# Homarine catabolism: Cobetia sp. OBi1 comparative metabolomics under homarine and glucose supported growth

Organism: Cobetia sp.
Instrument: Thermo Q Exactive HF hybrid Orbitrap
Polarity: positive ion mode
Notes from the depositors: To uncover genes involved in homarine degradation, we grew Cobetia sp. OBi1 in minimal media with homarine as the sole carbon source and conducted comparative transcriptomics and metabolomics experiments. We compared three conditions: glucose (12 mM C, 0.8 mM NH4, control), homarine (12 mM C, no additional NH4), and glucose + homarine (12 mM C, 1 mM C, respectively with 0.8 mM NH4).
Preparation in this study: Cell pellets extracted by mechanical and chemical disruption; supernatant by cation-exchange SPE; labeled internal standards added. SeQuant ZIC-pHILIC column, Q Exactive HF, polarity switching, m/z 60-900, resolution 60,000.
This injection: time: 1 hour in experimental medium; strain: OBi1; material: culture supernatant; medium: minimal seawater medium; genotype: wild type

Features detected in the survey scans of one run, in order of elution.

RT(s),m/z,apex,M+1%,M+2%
581,105.075,1.4e5,-,-
581,162.113,3.6e4,-,-
581,266.101,2.6e4,-,-
581,137.071,2.5e4,-,-
581,150.092,2.4e4,-,-
581,437.044,2.2e4,-,-
581,358.131,2.0e4,-,-
581,188.129,2.0e4,-,-
581,111.081,1.7e4,-,-
581,241.004,1.7e4,-,-
581,155.118,1.6e4,-,-
582,100.113,1.4e5,-,-
582,158.154,1.2e5,-,-
582,187.145,8.2e4,-,-
582,163.098,2.7e4,-,-
582,536.166,2.4e4,-,-
582,206.103,2.3e4,-,-
582,148.061,1.9e4,-,-
582,407.050,1.8e4,-,-
582,61.062,1.7e4,-,-
583,128.057,8.2e4,-,-
583,191.111,2.3e4,-,-
584,107.090,6.9e4,-,-
584,193.134,1.9e4,-,-
584,172.097,1.7e4,-,-
584,184.064,1.7e4,-,-
584,207.125,1.6e4,-,-
585,494.159,2.1e4,-,-
585,286.249,2.1e4,-,-
586,107.050,9.7e4,-,-
586,181.015,2.0e4,-,-
586,153.077,1.9e4,-,-
587,680.481,2.0e4,-,-
587,162.103,2.0e4,-,-
587,179.064,1.8e4,-,-
588,95.069,9.6e4,-,-
588,197.112,3.0e4,-,-
588,511.069,2.5e4,-,-
588,388.212,1.8e4,-,-
588,460.270,1.8e4,-,-
588,475.298,1.6e4,-,-
589,180.982,2.3e4,-,-
589,160.134,2.1e4,-,-
590,302.115,1.2e5,-,-
590,148.112,2.6e4,-,-
590,144.102,2.4e4,-,-
590,92.071,2.3e4,-,-
590,140.035,2.1e4,-,-
590,109.102,2.0e4,-,-
590,133.064,1.9e4,-,-
590,106.066,1.6e4,-,-
591,452.882,2.0e4,-,-
591,112.040,1.7e4,-,-
592,131.082,3.7e4,-,-
592,160.097,1.7e4,-,-
593,81.045,1.1e5,-,-
593,313.997,5.2e4,-,-
593,141.114,2.5e4,-,-
593,398.041,2.0e4,-,-
593,230.085,1.7e4,-,-
594,142.080,2.2e4,-,-
594,246.243,2.1e4,-,-
594,145.986,1.9e4,-,-
594,122.548,1.8e4,-,-
595,150.103,2.6e4,-,-
595,158.986,1.6e4,-,-
596,288.290,2.7e4,-,-
597,215.103,2.1e4,-,-
597,371.093,2.0e4,-,-
597,80.949,1.6e4,-,-
598,521.170,1.8e4,-,-
598,300.978,1.6e4,-,-
599,335.979,2.4e4,-,-
599,251.223,1.6e4,-,-
600,303.119,2.0e4,-,-
600,181.015,2.0e4,-,-
601,195.088,1.9e4,-,-
601,68.050,1.6e4,-,-
602,189.114,1.7e4,-,-
603,105.075,1.3e5,-,-
603,146.081,1.0e5,-,-
603,134.082,9.8e4,-,-
603,240.104,2.4e4,-,-
603,247.167,1.9e4,-,-
603,186.197,1.7e4,-,-
604,108.053,1.9e4,-,-
604,375.938,1.7e4,-,-
604,288.944,1.7e4,-,-
604,511.069,1.6e4,-,-
605,204.124,5.0e4,-,-
605,371.218,2.8e4,-,-
605,162.076,2.5e4,-,-
606,126.078,3.1e4,-,-
606,140.107,1.8e4,-,-
607,128.071,2.6e4,-,-
607,122.060,1.8e4,-,-
609,216.095,3.1e4,-,-
609,452.882,2.2e4,-,-
609,340.268,2.0e4,-,-
610,102.092,1.2e5,-,-
610,205.069,4.6e4,-,-
610,158.081,2.4e4,-,-
610,140.959,2.0e4,-,-
610,71.050,1.7e4,-,-
610,177.087,1.6e4,-,-
611,128.107,1.8e4,-,-
612,184.181,4.8e4,-,-
612,126.103,2.1e4,-,-
612,148.112,2.0e4,-,-
612,536.166,1.8e4,-,-
612,121.076,1.8e4,-,-
613,129.103,2.6e4,-,-
613,109.102,2.1e4,-,-
613,547.916,1.6e4,-,-
614,272.970,1.2e5,-,-
614,77.039,2.2e4,-,-
614,191.111,2.2e4,-,-
614,122.007,1.8e4,-,-
615,299.155,2.0e4,-,-
615,241.004,1.7e4,-,-
615,212.213,2.1e4,-,-
615,111.040,2.0e4,-,-
615,680.481,1.6e4,-,-
615,382.878,1.6e4,-,-
617,247.167,1.8e4,-,-
617,310.926,1.8e4,-,-
617,105.034,1.6e4,-,-
617,294.952,4.8e4,-,-
617,346.198,4.0e4,-,-
617,197.017,1.6e4,-,-
618,283.070,1.4e5,-,-
618,210.998,4.6e4,-,-
618,94.042,3.0e4,-,-
618,407.051,1.9e4,-,-
618,273.127,1.8e4,-,-
620,173.129,3.5e4,-,-
620,277.083,2.0e4,-,-
620,536.166,1.9e4,-,-
621,145.986,1.8e4,-,-
621,157.029,1.7e4,-,-
621,230.085,1.6e4,-,-
622,179.056,4.5e4,-,-
622,133.061,3.8e4,-,-
622,278.996,2.5e4,-,-
622,291.069,1.9e4,-,-
622,72.045,1.8e4,-,-
623,158.071,2.4e4,-,-
623,142.080,2.2e4,-,-
623,216.096,2.2e4,-,-
623,187.127,2.1e4,-,-
623,211.170,2.0e4,-,-
623,300.978,1.8e4,-,-
624,181.015,2.1e4,-,-
624,382.877,1.6e4,-,-
625,156.077,1.3e5,-,-
625,252.145,7.5e4,-,-
625,227.212,2.0e4,-,-
625,511.070,1.8e4,-,-
626,203.140,1.5e5,-,-
626,240.104,2.3e4,-,-
627,100.051,1.6e4,-,-
628,112.072,3.6e4,-,-
629,84.058,5.0e4,-,-
630,286.249,1.9e4,-,-
630,399.892,1.8e4,-,-
631,144.102,2.0e4,-,-
632,352.910,2.6e4,-,-
632,180.110,1.7e4,-,-
633,158.078,1.4e5,-,-
633,63.064,3.7e4,-,-
633,299.155,2.2e4,-,-
633,198.124,2.2e4,-,-
633,167.093,2.0e4,-,-
633,204.143,1.6e4,-,-
634,355.935,1.8e4,-,-
635,124.039,8.3e4,-,-
635,203.053,4.3e4,-,-
635,193.095,2.4e4,-,-
635,141.066,2.1e4,-,-
635,126.092,1.9e4,-,-
635,179.065,1.8e4,-,-
636,343.055,8.0e4,-,-
636,234.134,1.9e4,-,-
636,145.986,1.8e4,-,-
636,158.081,1.6e4,-,-
637,302.306,1.7e4,-,-
638,216.096,3.7e4,-,-
638,331.173,2.7e4,-,-
638,126.055,2.3e4,-,-
638,87.064,1.7e4,-,-
639,144.066,8.9e4,-,-
639,132.066,3.2e4,-,-
639,212.212,2.1e4,-,-
639,680.481,1.7e4,-,-
640,134.101,5.8e4,-,-
640,137.038,4.5e4,-,-
640,171.051,4.1e4,-,-
640,213.160,2.2e4,-,-
640,371.093,2.1e4,-,-
640,127.062,1.8e4,-,-
